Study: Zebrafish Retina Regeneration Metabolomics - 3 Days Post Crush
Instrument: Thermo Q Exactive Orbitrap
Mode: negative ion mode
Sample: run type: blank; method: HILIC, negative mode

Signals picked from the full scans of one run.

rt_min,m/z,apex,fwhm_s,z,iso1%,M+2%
11.67,116.927,2.9e7,7,-,-,-
11.67,117.927,3.1e6,53,-,-,-
11.67,293.891,4.9e5,46,-,-,-
11.68,158.938,5.2e6,8,-,-,-
11.70,99.924,1.8e5,35,-,-,-
11.72,116.927,3.3e7,5,1,0,-
11.72,155.001,4.3e6,28,-,-,-
11.75,232.924,7.8e6,13,-,-,-
11.75,142.981,2.1e5,12,-,-,-
11.79,233.924,1.3e6,65,-,-,-
11.79,256.961,5.1e5,46,-,-,-
11.79,280.926,2.3e5,79,-,-,-
11.81,158.938,1.4e7,7,-,-,-
11.81,117.927,4.9e6,8,-,-,-
11.81,278.930,1.4e6,64,-,-,-
11.81,279.930,2.2e5,54,-,-,-
11.81,235.919,2.1e5,53,-,-,-
11.82,140.985,2.7e6,119,-,-,-
11.82,292.946,2.1e6,62,1,3,-
11.82,234.920,1.4e6,65,-,-,-
11.82,105.018,1.1e6,5,-,-,-
11.82,293.945,3.5e5,54,-,-,-
11.84,116.927,5.1e7,5,-,-,-
11.84,174.952,1.0e6,76,-,-,-
11.84,99.924,3.5e5,8,-,-,-
11.84,141.985,1.5e5,97,-,-,-
11.86,156.944,9.9e5,9,-,-,-
11.86,142.981,1.9e5,22,-,-,-
11.86,196.994,1.8e5,54,-,-,-
11.86,310.956,1.8e5,57,-,-,-
11.88,155.001,6.8e6,19,-,-,-
11.88,153.991,6.2e6,17,-,-,-
11.88,294.942,3.9e5,64,-,-,-
11.88,374.894,2.5e5,67,-,-,-
11.89,116.927,4.7e7,5,-,-,-
11.89,158.938,2.1e7,5,-,-,-
11.89,314.928,4.2e5,75,-,-,-
11.91,105.018,1.0e6,8,-,-,-
11.91,99.924,4.0e5,4,-,-,-
11.93,254.961,2.3e5,98,-,-,-
11.93,392.905,2.3e5,63,-,-,-
11.93,234.928,1.6e5,51,-,-,-
11.96,165.021,1.7e5,75,-,-,-
12.00,110.999,6.1e6,5,-,-,-
12.00,156.944,1.3e6,9,-,-,-
12.00,84.008,7.1e5,110,-,-,-
12.03,116.927,5.3e7,13,1,0,-
12.03,158.938,2.7e7,8,-,-,-
12.03,159.938,3.0e6,18,-,-,-
12.07,117.927,6.0e6,5,-,-,-
12.07,185.014,7.2e5,136,-,-,-
12.07,135.016,2.5e5,127,-,-,-
12.07,379.252,1.7e5,59,-,-,-
12.08,153.991,6.7e6,23,-,-,-
12.08,197.014,1.5e6,137,-,-,-
12.08,235.995,6.3e5,139,-,-,-
12.10,116.927,5.5e7,8,1,0,-
12.10,110.999,6.8e6,12,-,-,-
12.10,155.001,6.5e6,89,1,5,-
12.10,117.927,6.2e6,14,-,-,-
12.10,159.938,3.4e6,9,-,-,-
12.10,105.018,9.9e5,14,-,-,-
12.10,173.997,4.6e5,130,-,-,-
12.10,172.002,4.1e5,133,-,-,-
12.12,217.020,2.8e5,121,-,-,-
12.14,158.938,2.9e7,8,-,-,-
12.17,143.990,1.6e5,70,-,-,-
12.21,142.981,1.6e5,26,-,-,-
12.22,112.002,2.9e5,130,-,-,-
12.22,215.005,2.5e5,120,-,-,-
12.22,165.027,2.4e5,132,-,-,-
12.22,168.007,2.1e5,114,-,-,-
12.24,99.924,5.2e5,15,-,-,-
12.24,208.000,2.3e5,113,-,-,-
12.26,117.927,6.3e6,5,-,-,-
12.28,105.018,9.8e5,8,-,-,-
12.29,158.938,3.4e7,6,-,-,-
12.31,110.999,6.6e6,4,-,-,-
12.31,90.008,1.1e6,135,-,-,-
12.33,153.991,6.6e6,6,-,-,-
12.33,131.989,2.4e6,135,1,5,-
12.33,231.983,5.4e5,131,-,-,-
12.33,146.965,3.7e5,113,-,-,-
12.33,235.011,3.6e5,120,-,-,-
12.33,191.107,2.5e5,112,-,-,-
12.35,116.927,5.8e7,13,1,0,-
12.35,117.927,6.8e6,13,-,-,-
12.35,159.938,4.1e6,10,-,-,-
12.35,181.002,4.0e5,135,-,-,-
12.36,136.000,4.2e5,137,-,-,-
12.36,151.995,1.7e5,103,-,-,-
12.42,105.018,9.6e5,16,-,-,-
12.42,154.995,3.1e5,134,-,-,-
12.43,110.999,6.8e6,16,-,-,-
12.43,99.924,6.0e5,10,-,-,-
12.43,181.986,5.8e5,134,-,-,-
12.45,116.927,6.0e7,9,1,0,-
12.45,178.009,3.8e5,133,-,-,-
12.47,158.942,2.1e5,8,-,-,-
12.49,122.021,2.2e5,132,-,-,-
12.49,163.011,1.5e5,115,-,-,-
12.50,147.016,1.3e6,138,-,-,-
12.50,132.922,1.1e6,40,-,-,-
12.50,230.999,4.1e5,140,-,-,-
12.50,185.998,3.9e5,118,-,-,-
12.52,153.991,6.8e6,19,-,-,-
12.52,159.938,4.5e6,10,-,-,-
12.52,156.944,1.9e6,31,-,-,-
12.52,218.004,2.7e5,130,-,-,-
12.52,203.004,2.2e5,136,-,-,-
12.52,243.009,2.0e5,92,-,-,-
12.52,244.985,1.7e5,140,-,-,-
12.54,153.007,1.7e6,138,1,5,-
12.54,223.995,2.0e5,130,-,-,-
12.57,110.999,6.3e6,9,-,-,-
12.57,194.004,4.7e5,120,-,-,-
12.57,101.980,2.2e5,62,-,-,-
12.59,203.988,3.8e5,135,-,-,-
12.59,285.992,1.7e5,109,-,-,-
12.61,116.927,5.8e7,7,1,0,-
12.61,158.938,4.0e7,21,-,-,-
12.61,117.927,6.7e6,7,-,-,-
12.61,99.924,6.2e5,10,-,-,-
12.61,167.023,5.9e5,140,-,-,-
12.61,124.000,2.5e5,54,-,-,-
12.64,108.005,1.5e5,115,-,-,-
12.70,132.922,1.1e6,8,-,-,-
12.75,158.938,4.1e7,6,-,-,-
12.75,159.938,4.7e6,13,-,-,-
12.75,228.994,2.2e5,84,-,-,-
12.77,156.944,2.2e6,8,-,-,-
12.78,110.999,6.7e6,34,-,-,-
12.78,153.991,6.6e6,86,-,-,-
12.78,182.988,3.7e6,105,-,-,-
12.80,116.927,6.1e7,17,1,0,-
12.83,117.927,7.1e6,14,-,-,-
12.83,132.922,1.2e6,9,-,-,-
12.85,130.991,2.4e5,141,-,-,-
12.89,84.008,2.3e6,53,-,-,-
12.89,99.924,6.9e5,17,-,-,-
12.90,158.938,4.7e7,8,-,-,-
12.90,156.944,2.4e6,10,-,-,-
12.94,117.927,7.3e6,6,-,-,-
12.94,158.942,2.7e5,12,-,-,-
12.96,116.927,6.4e7,8,1,0,-
12.96,105.018,9.3e5,21,-,-,-
12.99,144.044,2.5e5,118,-,-,-
13.01,105.018,8.7e5,13,-,-,-
13.01,99.924,7.4e5,7,-,-,-
13.08,159.938,5.8e6,12,-,-,-
13.11,84.008,2.4e6,5,-,-,-
13.15,99.924,7.6e5,8,-,-,-
13.17,116.927,6.5e7,4,-,-,-
13.17,158.938,5.1e7,16,-,-,-
13.17,117.927,7.4e6,14,-,-,-
13.18,159.938,5.8e6,4,-,-,-
13.25,158.938,5.0e7,4,-,-,-
13.25,156.944,2.7e6,19,-,-,-
13.27,84.008,2.2e6,13,-,-,-
13.27,99.924,8.3e5,7,-,-,-
13.32,159.938,6.0e6,9,-,-,-
13.39,116.927,6.8e7,9,-,-,-
13.39,158.938,5.8e7,8,-,-,-
13.43,156.944,2.9e6,15,-,-,-
13.43,105.018,8.0e5,7,-,-,-
13.48,158.938,5.4e7,5,-,-,-
13.52,84.008,2.3e6,5,-,-,-
13.52,132.953,2.9e5,93,-,-,-
13.53,116.927,6.9e7,8,1,0,-
13.53,117.927,7.8e6,12,-,-,-
13.53,105.018,7.9e5,6,-,-,-
13.55,121.028,2.4e6,215,-,-,-
13.55,167.836,2.4e5,29,-,-,-
13.57,155.001,5.3e6,4,-,-,-
13.57,114.933,3.4e6,113,-,-,-
13.62,159.938,6.9e6,8,-,-,-
13.62,99.924,8.9e5,23,-,-,-
13.74,216.853,3.0e6,67,-,-,-
13.78,116.927,7.2e7,13,-,-,-
13.78,158.938,6.3e7,18,-,-,-
13.81,116.927,6.8e7,4,-,-,-
13.81,101.059,1.1e6,192,-,-,-
13.86,99.924,9.7e5,13,-,-,-
13.88,105.018,8.6e5,8,-,-,-
13.90,84.008,2.2e6,23,-,-,-
13.92,167.836,2.9e5,18,-,-,-
13.93,158.938,6.8e7,10,-,-,-
13.93,117.927,8.5e6,10,-,-,-
13.99,216.853,3.6e6,15,-,-,-
14.02,116.927,7.9e7,20,1,0,3
14.02,105.018,7.4e5,4,-,-,-
14.04,159.938,8.5e6,26,-,-,-
14.07,216.853,4.1e6,5,-,-,-
14.11,158.938,7.6e7,9,-,-,-
14.11,116.920,2.3e5,6,-,-,-
14.13,105.018,8.2e5,12,-,-,-
14.14,117.927,9.0e6,12,-,-,-
14.16,132.922,2.0e6,83,-,-,-
14.16,82.028,3.4e5,184,-,-,-
14.20,158.938,8.1e7,9,-,-,-
